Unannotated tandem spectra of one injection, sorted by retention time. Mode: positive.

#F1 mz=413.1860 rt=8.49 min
355.0781 15
301.1465 17
297.0408 18
293.1581 22
291.1284 100
290.1445 53
290.1306 20
289.1239 15
210.1763 18
207.0684 16
189.0618 28
174.0361 23
149.0215 15
95.0813 18

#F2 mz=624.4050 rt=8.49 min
624.4140 100
583.2954 10
527.3188 8
480.2244 7
468.3028 17
460.2677 8
405.2915 8
403.1808 7
337.2394 23
337.2257 18
311.1333 9
309.1274 20
300.2613 10
111.0474 8

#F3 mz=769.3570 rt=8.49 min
769.3682 100
748.2703 3
729.2388 6
693.6989 3
679.4124 3
677.2164 4
674.0376 5
634.3357 6
530.2896 3
481.6780 5
401.2086 4
389.2423 3
207.0619 4
105.0750 4

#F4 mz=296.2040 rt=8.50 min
278.2054 36
265.1445 28
255.1829 100
239.1733 28
210.1384 24
170.9286 27
162.0957 33
161.1382 49
154.0649 31
145.1014 25
143.0813 36
123.1121 36
85.0719 57
67.0538 25

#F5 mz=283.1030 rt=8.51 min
227.1831 40
227.1600 41
223.1318 47
213.1660 45
199.1388 42
195.1249 67
195.1043 40
173.1369 75
171.1081 45
135.1175 66
113.0326 60
109.0987 45
105.0341 100
93.0677 42

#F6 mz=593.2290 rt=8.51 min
593.2357 52
576.4100 36
576.3702 23
518.1819 65
426.3213 26
411.2974 26
375.6915 32
352.2031 24
345.1281 21
344.7510 53
311.1277 100
250.1516 20
173.1162 24
157.1215 31

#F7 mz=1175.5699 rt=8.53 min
1175.5796 100
1112.5704 7
1106.2863 23
1067.4116 7
1054.8564 10
923.2252 12
889.3917 7
887.4338 47
887.3808 16
839.7449 12
794.3759 7
734.4951 12
599.2842 7
599.2563 7

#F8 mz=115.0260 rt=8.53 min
89.0453 32
89.0362 100
65.0398 23
63.0212 25

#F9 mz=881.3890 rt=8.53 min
881.3983 100
864.3828 31
838.4773 37
713.2072 23
666.2913 24
657.8184 21
637.7963 26
615.3666 22
600.2733 28
568.2943 22
516.3500 19
413.1110 34
343.0777 28
323.1908 23

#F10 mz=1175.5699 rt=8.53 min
1158.6804 39
1135.2501 47
1112.3091 32
1086.8027 29
1018.1120 26
942.2466 100
908.4445 25
887.4329 36
871.4741 22
836.2996 22
627.2674 50
600.2745 43
599.2775 40
599.2313 33

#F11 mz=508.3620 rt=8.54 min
467.0278 31
371.2509 42
354.1602 35
353.1767 35
328.2108 48
317.6826 38
288.0923 52
269.1639 39
247.1556 30
195.1239 56
135.1192 100
133.0863 50
121.1019 74
83.0833 33

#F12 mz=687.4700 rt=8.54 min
669.4410 44
641.1835 35
641.1652 39
627.3523 37
563.3487 43
543.2382 28
489.2824 28
460.0297 53
435.2136 60
396.6808 30
265.1100 48
261.1926 43
117.0956 100
117.0890 41

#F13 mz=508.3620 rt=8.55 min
469.3060 31
469.0511 41
441.2521 37
283.1837 36
283.1715 40
268.1909 36
195.1422 44
195.1282 37
195.1163 31
191.1805 49
142.9483 45
136.1285 41
135.1263 36
135.1175 100

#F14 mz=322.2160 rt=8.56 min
291.1548 37
282.1939 39
282.0480 49
281.0542 93
265.0182 100
252.2793 44
223.0865 30
218.2012 32
209.0837 33
194.0853 33
188.9963 39
124.1193 32
123.0526 31
100.0484 45

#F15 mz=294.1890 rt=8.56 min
278.1953 48
266.1974 65
253.1168 46
252.2824 45
235.0989 44
224.1361 44
217.0415 62
212.9541 42
212.0632 59
181.1470 49
151.1156 46
137.0724 49
135.1220 100
119.0855 61

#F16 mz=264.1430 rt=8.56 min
249.1590 65
236.1466 38
235.1376 37
234.1298 62
222.1302 32
222.1200 44
221.1187 100
207.0287 56
159.1193 38
149.1020 27
149.0433 26
149.0234 97
121.0288 29
120.0258 29

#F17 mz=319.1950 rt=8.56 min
302.2210 28
301.2196 100
283.2173 15
283.1972 15
279.1802 26
279.1368 17
237.2408 20
229.1962 30
215.1422 21
195.1161 24
177.0901 17
107.0848 16
105.0801 14
97.0325 19

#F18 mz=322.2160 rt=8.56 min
308.2534 54
249.1304 83
224.2439 53
221.0845 100
195.0679 54
193.0916 74
193.0506 41
169.0069 47
157.0429 46
135.1087 47
119.0335 43
105.0383 40
105.0290 61
94.0660 44

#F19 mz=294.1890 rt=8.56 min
294.1894 63
279.2019 52
264.1743 28
238.1508 33
208.1034 49
207.0655 31
197.0329 27
188.9745 31
166.0539 40
161.1302 27
118.0737 27
111.0490 100
109.0675 29
107.0531 49

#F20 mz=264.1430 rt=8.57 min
236.1620 17
235.1431 21
223.9774 22
222.1328 41
222.1216 19
221.1222 100
207.0427 16
207.0324 36
183.0833 18
176.0716 20
162.1176 15
149.1312 15
149.0272 30
147.1200 18

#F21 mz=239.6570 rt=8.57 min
200.2009 100
130.1228 2
116.1074 8
102.0917 21
88.0758 27
74.0600 3

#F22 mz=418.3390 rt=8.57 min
336.2484 3
318.7627 3
278.1508 3
277.1523 4
277.1392 3
264.1320 3
263.1343 6
263.1229 6
235.1333 6
220.0883 4
219.1750 100
203.1032 6
200.1999 3
175.1110 4

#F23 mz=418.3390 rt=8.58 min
337.0388 4
318.7692 5
281.1709 4
277.1486 27
264.1401 4
263.1359 4
235.1352 9
231.1107 4
219.1738 100
215.1006 4
207.0683 5
203.1084 26
175.1261 4
162.1022 4

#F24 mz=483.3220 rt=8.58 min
483.3158 12
443.0410 7
423.2116 14
411.1436 12
402.1750 7
368.8830 8
317.2008 7
284.1551 100
257.2306 8
256.1749 7
238.1597 10
238.1447 9
189.0305 10
95.0893 10

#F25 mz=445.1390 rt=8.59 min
409.2242 15
404.1550 12
387.2581 12
382.1740 22
381.1813 17
364.1635 100
363.1744 31
363.0457 15
362.1561 22
321.2762 15
275.2345 17
236.1339 12
216.9353 12
123.1182 19

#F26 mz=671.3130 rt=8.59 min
671.3201 100
636.4661 4
625.3862 7
619.6583 3
597.3762 3
569.3897 3
528.4457 3
526.0569 3
488.1748 5
376.1874 3
343.1365 6
313.1353 4
275.0872 3
248.1283 4

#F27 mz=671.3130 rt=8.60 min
631.2855 100
631.2478 44
610.4641 32
581.2353 29
550.2610 31
505.4344 29
489.2483 40
435.7439 32
402.1160 42
399.1905 29
352.2043 72
327.2304 31
314.1422 33
235.0712 41

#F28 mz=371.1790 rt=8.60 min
354.2793 13
282.2843 8
251.1647 12
223.1679 9
220.1515 8
219.1385 100
191.1504 22
191.1416 65
173.1357 8
151.0807 7
149.0975 10
135.1248 21
135.1171 16
133.1006 9

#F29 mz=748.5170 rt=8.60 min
703.3698 28
666.2592 23
554.4980 27
430.1893 19
429.2092 21
429.1813 100
409.2264 18
349.1123 18
291.2130 45
233.1863 50
175.1400 50
175.1276 27
118.0961 24
117.0902 46

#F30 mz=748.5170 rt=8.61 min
719.3862 25
697.8058 28
665.3491 18
649.1184 20
624.0422 16
429.1993 86
429.1843 100
349.2628 24
343.1415 22
291.2173 41
233.1754 23
175.1310 94
117.0953 73
117.0881 19

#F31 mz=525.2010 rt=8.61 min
507.2458 73
498.2005 65
485.2643 88
475.7129 95
467.1386 95
467.0520 80
461.7242 78
448.2431 73
365.0263 100
345.0799 65
331.0854 100
257.1086 93
179.1543 80
123.1198 68

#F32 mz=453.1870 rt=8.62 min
426.8880 44
421.1850 59
411.0566 57
393.2085 47
379.1743 44
303.2141 47
299.1466 40
254.2395 55
238.0486 69
234.0907 39
232.0994 44
201.8666 100
149.0255 83
111.0931 39

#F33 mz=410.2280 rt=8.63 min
371.0301 100
353.2495 49
339.2794 61
333.1187 47
321.2457 66
321.1799 51
310.2823 47
282.2068 51
263.1263 78
240.1327 49
216.1989 61
175.0773 51
139.0102 56
109.1019 58

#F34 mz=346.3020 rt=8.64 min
318.1900 4
301.1438 5
299.3150 13
298.3117 100
285.2029 5
232.1297 6
222.9745 23
209.1708 4
164.0785 4
161.1019 5
122.0832 4
118.0856 8
88.0780 11
70.0693 4

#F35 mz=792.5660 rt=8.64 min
792.5569 38
775.4515 41
775.3884 49
708.3135 35
708.2601 39
533.0534 45
497.4448 50
349.2629 38
343.1281 41
233.1884 38
233.1811 100
175.1331 62
158.0895 53
117.0907 36

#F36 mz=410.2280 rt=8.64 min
343.1456 43
343.1306 89
338.1400 65
329.1556 63
328.3263 100
328.3120 57
325.1649 93
310.3279 88
310.1980 64
287.0980 48
255.0709 54
228.0496 45
155.9946 61
109.1082 48

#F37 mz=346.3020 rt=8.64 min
346.3050 15
328.3236 8
307.1693 8
305.2716 7
299.3151 34
298.3120 100
263.2580 8
241.1237 6
222.9789 38
219.0724 6
199.1086 6
105.0290 10
88.0815 8
88.0733 11

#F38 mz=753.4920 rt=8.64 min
753.5002 100
736.3232 3
714.2720 4
673.2421 8
672.2271 4
655.3847 4
642.1848 4
627.9601 4
624.8819 9
594.2914 3
559.2744 4
413.1956 3
375.0892 3
343.1461 5

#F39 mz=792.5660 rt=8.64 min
792.5713 100
751.3486 54
732.2936 42
686.6566 41
535.2874 64
506.2869 34
429.1182 36
303.0674 61
233.1753 35
176.1385 40
175.1371 73
117.0950 84
115.0730 40
73.0733 33

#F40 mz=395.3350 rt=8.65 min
378.3584 19
377.3528 88
198.2050 8
197.2012 100
180.1772 4

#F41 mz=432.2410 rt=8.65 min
388.2991 30
349.8125 31
345.2757 67
333.1820 39
332.0994 25
330.1986 24
254.1782 41
232.1330 45
220.1384 25
210.9519 61
185.1396 25
168.0852 49
98.9882 46
98.9828 100

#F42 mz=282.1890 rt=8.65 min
266.1101 100
265.1776 32
251.0928 56
238.1637 33
225.1583 48
208.1287 63
185.1161 33
155.0899 40
149.1289 30
145.1007 35
137.1002 35
135.1209 40
135.0777 33
109.1036 33

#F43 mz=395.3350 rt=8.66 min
378.3558 18
377.3526 86
198.2020 10
197.2012 100
180.1751 4

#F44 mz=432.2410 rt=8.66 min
398.3245 37
391.2140 35
390.7963 34
375.2192 34
350.0602 67
346.1776 40
330.1315 76
274.1513 36
235.1362 48
205.0996 60
164.0920 33
147.1222 43
114.0956 54
98.9870 100

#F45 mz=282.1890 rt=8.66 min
265.1167 54
265.0961 99
251.0937 74
250.0760 60
192.1904 52
185.1236 82
173.1357 73
134.0987 57
117.0780 83
115.0552 74
95.0947 100
95.0884 51
93.0703 61
71.0875 61

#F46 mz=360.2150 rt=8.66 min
303.1943 29
269.1296 21
255.1082 25
251.2480 21
245.2118 23
241.1224 30
227.9534 23
192.1432 29
159.0453 27
138.1362 35
133.1001 22
122.1010 28
106.0569 22
106.0516 100

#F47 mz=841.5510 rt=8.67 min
841.5507 100
832.7679 2
823.5472 1
813.3970 1
796.3966 1
719.2494 2
684.8066 1
681.0143 1
660.7968 1
595.2838 1
572.3921 1
513.2379 1
467.7515 4
329.1388 1

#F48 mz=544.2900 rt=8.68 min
544.2859 100
425.2440 14
421.1196 28
382.2609 26
382.2427 32
364.2540 34
359.3234 22
345.2649 15
343.1423 33
290.0907 91
263.1321 14
249.1606 16
244.0809 31
203.0575 30

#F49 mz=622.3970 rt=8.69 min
622.3889 100
605.2950 17
592.3121 27
541.7946 19
475.2648 27
475.2462 21
470.6707 17
455.1782 17
384.1827 22
345.2404 22
343.1314 26
323.1263 72
203.1028 21
199.1670 25

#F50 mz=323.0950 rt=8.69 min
306.0530 77
283.2082 100
282.2268 62
250.1876 87
224.2377 82
223.0962 59
211.2263 59
199.1485 62
187.1185 95
158.0949 72
141.0201 77
134.0645 64
103.0612 77
93.0328 59

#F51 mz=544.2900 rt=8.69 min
527.2652 35
526.3173 59
504.2112 36
496.8345 38
463.1085 36
446.3035 39
413.2299 46
383.2610 46
382.2782 36
365.2584 47
360.3525 38
343.1257 45
290.0750 100
140.0687 37

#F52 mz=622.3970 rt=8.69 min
616.0284 60
613.8076 54
605.3088 81
593.3011 78
582.2675 52
581.1774 100
468.0350 60
462.2626 62
458.2733 43
398.1717 40
365.1821 56
363.1076 44
347.1956 44
296.2653 70

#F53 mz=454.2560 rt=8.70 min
436.2205 71
414.2372 59
412.1485 61
394.2737 75
377.1828 76
372.9888 57
367.2120 53
357.2172 100
347.2337 53
315.1456 55
201.1265 71
144.0758 61
128.0710 51
123.0438 51

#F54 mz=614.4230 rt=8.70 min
614.4321 40
592.8138 86
592.2975 66
568.3386 22
567.3028 17
488.3157 21
475.2652 26
444.2182 32
359.1136 18
175.1344 39
117.0904 45
115.0798 100
82.0786 41
59.0514 34

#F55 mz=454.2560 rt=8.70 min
414.2483 59
411.3095 54
387.1418 48
358.6815 48
323.1732 39
303.1555 51
287.1414 63
261.1906 100
248.1057 40
239.1422 40
235.1264 47
173.1354 43
161.0649 97
147.1133 59

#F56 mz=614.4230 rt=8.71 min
614.4301 48
611.6284 50
592.3083 97
574.3240 53
482.2376 46
407.7522 36
261.2123 50
233.1808 57
183.1807 48
175.1377 82
140.0674 38
117.0974 63
117.0900 100
59.0505 37

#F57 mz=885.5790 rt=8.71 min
885.5744 100
869.4099 3
848.5529 3
828.4763 9
782.0535 5
725.7045 3
712.3784 3
705.8510 3
691.8928 5
557.1409 3
471.1696 5
466.8008 3
207.0637 4
197.0840 3

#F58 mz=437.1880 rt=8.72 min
437.1853 47
399.2160 30
397.2100 31
391.9930 34
390.2999 37
356.3193 61
351.1869 36
340.8674 31
338.3204 61
325.2230 29
320.2983 100
301.1821 48
281.1919 73
200.1697 35

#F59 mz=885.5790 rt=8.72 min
885.5851 100
876.0773 3
874.9778 2
868.2896 2
848.3477 2
841.3489 3
841.0287 7
667.9982 2
657.8286 7
590.3161 2
589.0858 2
509.1309 2
410.8567 2
265.1009 2

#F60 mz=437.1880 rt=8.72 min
397.2736 12
391.2321 9
390.2905 11
338.3034 100
320.2975 75
281.1927 11
281.1645 8
238.2601 19
215.0485 9
191.0422 8
167.0405 8
165.0904 11
133.1043 11
95.0861 9

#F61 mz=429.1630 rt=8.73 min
411.2710 28
401.1624 45
369.2475 27
333.1772 26
305.1856 53
305.1736 72
291.1581 49
274.1689 36
274.1583 24
273.1550 51
273.1416 76
245.1531 100
237.1637 32
156.9588 26

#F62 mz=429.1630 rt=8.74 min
411.3381 25
401.1602 26
389.1794 25
347.1951 25
347.1822 25
347.1144 27
305.1764 52
293.2960 23
273.1514 100
245.1657 38
245.1481 52
197.1097 24
195.1120 28
135.0486 24

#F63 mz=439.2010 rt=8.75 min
421.3160 48
419.2539 42
358.1625 39
357.8162 49
357.1475 68
353.1488 100
345.0202 59
321.1335 36
310.9869 43
297.9300 57
246.1857 52
220.1311 58
212.7810 48
109.1048 52

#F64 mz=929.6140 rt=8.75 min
929.6155 100
900.4491 4
894.3335 7
889.3706 7
870.6977 6
836.7672 6
823.6814 5
806.9559 4
785.0520 9
745.2615 5
716.2703 9
634.9756 4
548.2650 5
481.1165 8

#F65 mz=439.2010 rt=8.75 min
421.2650 100
401.2986 43
399.2102 40
381.1757 50
371.1610 81
357.1565 78
337.8095 52
317.1452 44
312.0727 43
239.1483 52
165.1051 38
151.1166 93
124.9978 97
105.0373 99

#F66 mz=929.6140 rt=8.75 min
929.6050 100
922.3726 10
896.4847 4
866.4050 3
845.8946 6
733.2623 4
647.3898 4
636.3151 12
611.2479 3
610.1459 4
498.7253 4
434.6624 5
383.3874 14
131.1311 4

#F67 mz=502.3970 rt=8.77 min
502.3905 38
485.3147 27
485.2931 45
480.8374 68
420.8422 27
375.1900 44
339.1117 35
338.1200 100
337.1219 37
280.1885 30
276.1622 34
191.1591 75
149.1021 31
102.0537 27

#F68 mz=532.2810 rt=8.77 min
532.2751 100
509.7214 24
491.1539 41
451.1245 35
449.3192 23
392.1351 23
365.2027 23
362.1323 23
350.1841 31
346.1411 32
339.2336 23
313.2889 25
289.2927 35
81.0674 23

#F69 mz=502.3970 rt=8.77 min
462.2372 14
450.2263 9
407.2644 12
380.1620 12
379.1422 12
378.1340 12
360.3116 9
359.2444 12
349.1678 16
339.1113 10
338.1202 100
332.1273 10
233.0699 8
84.0833 11

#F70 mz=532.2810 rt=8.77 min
532.2820 54
491.1528 51
486.2454 60
409.1971 95
405.1967 49
365.2080 100
365.1906 95
353.2585 49
333.0925 63
329.0697 59
282.9995 46
277.1264 34
250.1987 72
107.9738 44

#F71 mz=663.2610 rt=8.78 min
559.2892 3
558.3511 2
550.1197 2
518.8264 2
420.2058 3
366.2317 3
344.1359 3
343.1312 100
306.8208 2
276.1051 2
269.1544 3
269.0986 3

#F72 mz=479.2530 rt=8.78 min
439.2381 11
421.2476 14
398.1108 74
398.0767 19
397.1624 13
397.1277 24
372.2241 42
371.2367 56
371.2196 100
357.0855 53
356.1218 12
356.0878 19
284.9505 17
229.0603 13

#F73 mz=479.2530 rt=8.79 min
398.1102 50
397.1595 21
397.1190 50
371.2318 36
371.2156 100
357.0904 64
357.0746 19
356.0898 18
352.0865 18
299.0051 16
284.9456 29
238.9530 24
219.0704 41
212.1209 18

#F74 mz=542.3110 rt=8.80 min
515.1733 63
494.1985 100
482.9908 44
468.2607 44
466.7738 63
450.4273 70
381.1889 59
341.2121 47
265.0943 45
263.1330 44
260.1647 52
233.1339 47
221.0780 56
122.1013 47

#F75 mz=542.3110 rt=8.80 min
512.9203 79
495.2437 100
477.2978 71
430.5034 82
415.0871 40
359.1164 40
353.2843 40
343.1269 62
299.2114 56
273.1501 41
245.1992 44
225.0581 60
140.0745 40
137.0745 44

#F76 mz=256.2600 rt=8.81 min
214.1303 9
200.1116 12
174.0726 13
173.0589 11
171.1042 8
155.0944 12
141.0638 9
136.9986 8
130.0714 8
105.0385 100
91.0289 10
79.0610 8
77.0382 9
69.0757 9

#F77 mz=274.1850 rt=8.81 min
245.1215 60
202.1761 82
199.1132 41
196.1237 53
186.1372 93
175.1086 53
165.0973 100
159.0871 46
157.0945 48
139.1230 44
130.0853 38
122.0638 53
105.0311 65
81.0759 39

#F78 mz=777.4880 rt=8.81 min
777.4990 100
742.2186 2
698.4619 2
695.9319 2
680.6058 2
647.1638 2
617.8233 2
606.5797 2
591.8217 3
485.9019 2
387.8308 2
348.1832 2
343.1317 2
221.0346 2

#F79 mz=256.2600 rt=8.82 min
214.1263 17
200.1037 19
185.1289 16
174.0742 23
173.1133 15
172.0811 13
155.0812 22
154.0782 12
109.1011 15
105.0374 100
105.0295 22
93.0673 12
77.0386 15
77.0088 17

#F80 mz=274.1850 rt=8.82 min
260.0771 56
246.1425 52
233.2092 64
201.0956 100
192.1799 41
172.0861 45
170.1076 39
147.1027 34
145.0568 57
135.0071 37
122.0585 62
109.0722 61
105.0301 43
69.0312 38

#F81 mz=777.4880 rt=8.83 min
777.4946 100
739.3907 2
727.0145 1
695.3574 1
622.2182 1
589.3381 2
529.3307 3
413.1372 2
391.2018 2
379.1834 1
347.1808 2
347.1624 1
317.2051 2
117.0890 1

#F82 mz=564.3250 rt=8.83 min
524.3088 61
499.9392 40
484.7812 40
438.1331 35
392.1970 36
385.1574 100
370.2438 64
365.1959 40
309.1521 45
299.1952 45
205.1498 31
204.1435 88
117.1178 40
80.9516 31

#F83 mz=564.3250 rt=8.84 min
553.7488 57
547.3922 31
536.3410 42
515.7164 46
442.8044 54
441.8184 100
441.8040 28
361.2033 28
337.1724 31
308.2322 44
279.1025 46
261.1126 70
255.1702 29
86.0980 32

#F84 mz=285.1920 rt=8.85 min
203.1441 25
201.1270 100
197.1336 31
190.1332 28
189.1254 31
187.1227 21
185.1286 20
175.1079 33
173.0934 29
171.1221 34
168.0954 20
157.1068 28
153.0804 22
147.0823 38

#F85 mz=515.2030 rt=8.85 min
479.3376 42
475.1563 48
474.2362 31
462.7645 49
457.2355 45
452.2404 27
402.2007 31
393.1663 30
391.8551 39
379.2318 48
370.2854 31
368.3397 100
345.1559 43
226.1714 29

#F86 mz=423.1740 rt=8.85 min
383.2171 49
367.1371 77
365.2133 39
364.2411 57
361.2549 36
348.1790 68
328.1785 82
297.1068 46
222.1076 68
210.0917 100
181.0544 58
145.0755 41
123.1203 36
123.0463 42

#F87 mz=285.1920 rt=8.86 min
268.1160 36
267.2150 36
210.1407 61
201.1371 71
201.1248 85
189.1302 100
187.1118 47
175.1215 46
175.1113 82
173.0993 46
159.1223 39
157.0981 56
147.0882 61
147.0763 74

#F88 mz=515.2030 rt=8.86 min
475.1818 78
474.2475 55
474.2145 42
423.3089 40
390.3108 34
351.1534 58
351.1357 74
293.2380 70
271.2129 39
241.1199 40
222.9609 35
141.0563 47
137.0703 100
81.0725 36

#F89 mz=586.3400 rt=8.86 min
550.4333 36
528.7134 44
432.0581 31
419.2482 33
355.0812 28
310.2519 100
282.2456 29
209.1329 83
199.1817 75
199.1639 55
188.1015 29
184.0730 53
117.0930 60
115.0800 56

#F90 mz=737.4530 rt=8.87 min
737.4580 100
729.4094 3
698.2980 4
680.3636 7
673.2097 3
656.8281 3
654.9687 3
642.4950 3
630.2010 3
568.3745 3
553.7257 3
508.1028 6
405.1815 5
272.0936 3

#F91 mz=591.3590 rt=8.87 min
582.0493 34
574.2578 63
550.2862 34
521.2478 51
515.2880 40
509.1397 48
492.3274 67
451.2520 37
440.2526 79
430.1652 100
391.6947 39
379.6974 67
223.1404 33
199.0758 40

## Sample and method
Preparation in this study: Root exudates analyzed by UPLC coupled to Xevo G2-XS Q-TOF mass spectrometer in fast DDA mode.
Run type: pooled QC
Dataset: CoverCrop RootExudates LCMS/MS DDA
